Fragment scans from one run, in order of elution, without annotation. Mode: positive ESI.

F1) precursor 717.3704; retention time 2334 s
# vs >60%
219.1712
# s 25-60%
184.0707
# m 5-25%
163.1094, 177.0886, 179.1044, 217.1557, 482.1864

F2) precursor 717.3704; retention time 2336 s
# vs >60%
217.1732, 482.2929, 699.6078
# s 25-60%
184.0360, 219.1540, 644.3456, 657.5393, 700.4678
# m 5-25%
503.3116, 658.3452

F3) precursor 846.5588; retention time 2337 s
# vs >60%
661.7292, 828.7013
# s 25-60%
787.4702
# m 5-25%
562.9260, 564.2651, 759.7797, 788.2742, 800.5461, 803.6553, 837.6035

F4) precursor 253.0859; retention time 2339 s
# vs >60%
108.9251, 168.9816
# s 25-60%
116.9664, 132.9610, 195.0330, 229.9204
# m 5-25%
95.0844, 150.9540, 192.9999, 239.9155

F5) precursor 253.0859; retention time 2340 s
# vs >60%
195.0283, 210.9922, 235.1589
# s 25-60%
193.0091
# m 5-25%
169.0060, 175.1365, 177.1471, 197.1866, 207.2257, 217.2183

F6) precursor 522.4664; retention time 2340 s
# vs >60%
184.0706
# s 25-60%
104.1056
# w <5%
487.0864, 505.0993

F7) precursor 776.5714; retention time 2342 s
# vs >60%
184.0672, 758.6449
# m 5-25%
591.6699, 635.5616, 656.2939, 691.4396, 716.3267, 732.1306, 733.6626, 740.2729

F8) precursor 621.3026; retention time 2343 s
# vs >60%
621.3014
# s 25-60%
433.1484, 509.1776
# m 5-25%
215.1399, 223.0486, 271.2018, 279.1106, 335.1726, 453.1165
# w <5%
213.1606

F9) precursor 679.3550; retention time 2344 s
# vs >60%
661.5389
# s 25-60%
662.5801
# m 5-25%
183.9980, 323.2823, 514.0540, 563.3484, 581.4587, 594.0502, 620.5056, 660.7233

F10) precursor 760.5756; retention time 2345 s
# vs >60%
183.9668
# m 5-25%
522.3145, 575.5204, 742.6003
# w <5%
504.3463

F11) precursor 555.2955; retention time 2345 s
# vs >60%
443.1709
# s 25-60%
499.2325
# m 5-25%
387.1091

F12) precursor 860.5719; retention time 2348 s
# vs >60%
773.5295, 842.6472
# s 25-60%
675.6981
# m 5-25%
578.3594, 774.6678, 782.4407, 800.3336, 801.6793, 828.3610, 843.5656

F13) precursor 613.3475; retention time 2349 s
# vs >60%
489.4085
# s 25-60%
356.1100, 357.0802, 358.0949, 552.1979, 555.5667, 570.4397, 595.5668
# m 5-25%
539.2756, 596.5098

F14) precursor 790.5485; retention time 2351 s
# vs >60%
605.6766
# s 25-60%
731.5576, 772.6293
# m 5-25%
184.0404, 692.6356, 695.1053, 727.5287, 730.7169, 769.4796, 773.6370

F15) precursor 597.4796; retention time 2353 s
# vs >60%
311.2538
# s 25-60%
95.0843, 119.0841, 121.0996, 597.4789
# m 5-25%
91.0532, 109.0998, 133.0997, 135.1146, 203.1761

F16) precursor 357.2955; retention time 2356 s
# vs >60%
316.8537
# s 25-60%
115.0374, 267.9639, 287.0027
# m 5-25%
227.9220, 279.9513, 326.8486
# w <5%
237.9177, 285.0070, 317.8561

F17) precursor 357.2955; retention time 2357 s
# vs >60%
245.1771, 339.1435
# s 25-60%
114.9753
# m 5-25%
112.9355, 133.0375, 227.0632, 311.2140, 315.1739, 340.1842, 348.7474

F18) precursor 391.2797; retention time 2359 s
# vs >60%
148.9376, 279.1371
# s 25-60%
113.0193
# m 5-25%
167.0367, 261.0815, 373.3113

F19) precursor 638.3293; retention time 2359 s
# vs >60%
583.2398
# s 25-60%
527.1759
# m 5-25%
109.9948, 117.0695, 283.2602, 311.2905, 433.1795, 463.4558, 526.1758, 582.2375

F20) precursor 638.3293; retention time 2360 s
# vs >60%
583.3505, 622.3854
# s 25-60%
582.3090, 621.5053
# m 5-25%
433.1686, 517.3522, 519.5073, 554.1873, 579.3174, 581.2782

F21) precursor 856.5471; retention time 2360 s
# vs >60%
184.0706
# m 5-25%
283.0150, 769.4629
# w <5%
574.4834

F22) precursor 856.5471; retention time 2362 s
# vs >60%
769.6068
# s 25-60%
184.0238, 283.0388, 596.4514, 838.7147
# m 5-25%
574.6451, 671.6548, 776.3174, 797.7721, 824.6237

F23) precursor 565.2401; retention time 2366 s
# vs >60%
171.1355, 271.2019, 509.1774
# s 25-60%
104.1057, 215.1399, 223.0485, 279.1106, 335.1720, 453.1164, 565.2389

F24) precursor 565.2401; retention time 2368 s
# vs >60%
509.1859
# s 25-60%
547.4302
# m 5-25%
171.1455, 271.1985, 279.0939, 335.1686, 371.0090, 424.3648, 546.4196, 548.4788

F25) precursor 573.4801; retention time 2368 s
# vs >60%
95.0843, 573.4807
# s 25-60%
109.0998, 121.0995, 123.1152, 135.1148
# m 5-25%
93.0687, 137.1303, 149.1307, 263.2328

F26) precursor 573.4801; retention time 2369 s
# vs >60%
319.3095, 555.2504, 556.5745
# s 25-60%
175.2072, 237.2250, 263.2524, 499.6528, 513.3237, 515.3135, 555.8832

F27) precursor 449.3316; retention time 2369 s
# vs >60%
409.7802
# s 25-60%
109.0739, 109.0992, 254.9960, 260.9883, 265.7075, 360.8942, 393.0775
# m 5-25%
128.9513, 321.8675

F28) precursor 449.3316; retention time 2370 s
# vs >60%
393.1348
# s 25-60%
431.3239
# m 5-25%
243.0649, 333.2937, 364.1961, 389.1880, 391.1912, 394.2073, 405.1829, 432.4083

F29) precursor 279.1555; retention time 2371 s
# vs >60%
205.1159, 261.2789
# m 5-25%
149.0129, 167.0182, 223.1028, 243.1679, 262.2672
# w <5%
179.0317, 249.0035

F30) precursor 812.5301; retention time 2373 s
# vs >60%
207.9591, 605.6689, 627.5486, 714.6436, 725.6710
# s 25-60%
753.5719, 794.7208, 795.6541
# m 5-25%
672.5239, 738.5154

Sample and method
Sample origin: Homo sapiens
Mass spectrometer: LTQ Orbitrap Velos
Time: 7 h
Method: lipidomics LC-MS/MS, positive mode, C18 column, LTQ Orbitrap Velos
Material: cultured lung cells, lipid extract
Strain: Calu-3
Treatment: pandemic H1N1 influenza virus (Cal04)
Extract: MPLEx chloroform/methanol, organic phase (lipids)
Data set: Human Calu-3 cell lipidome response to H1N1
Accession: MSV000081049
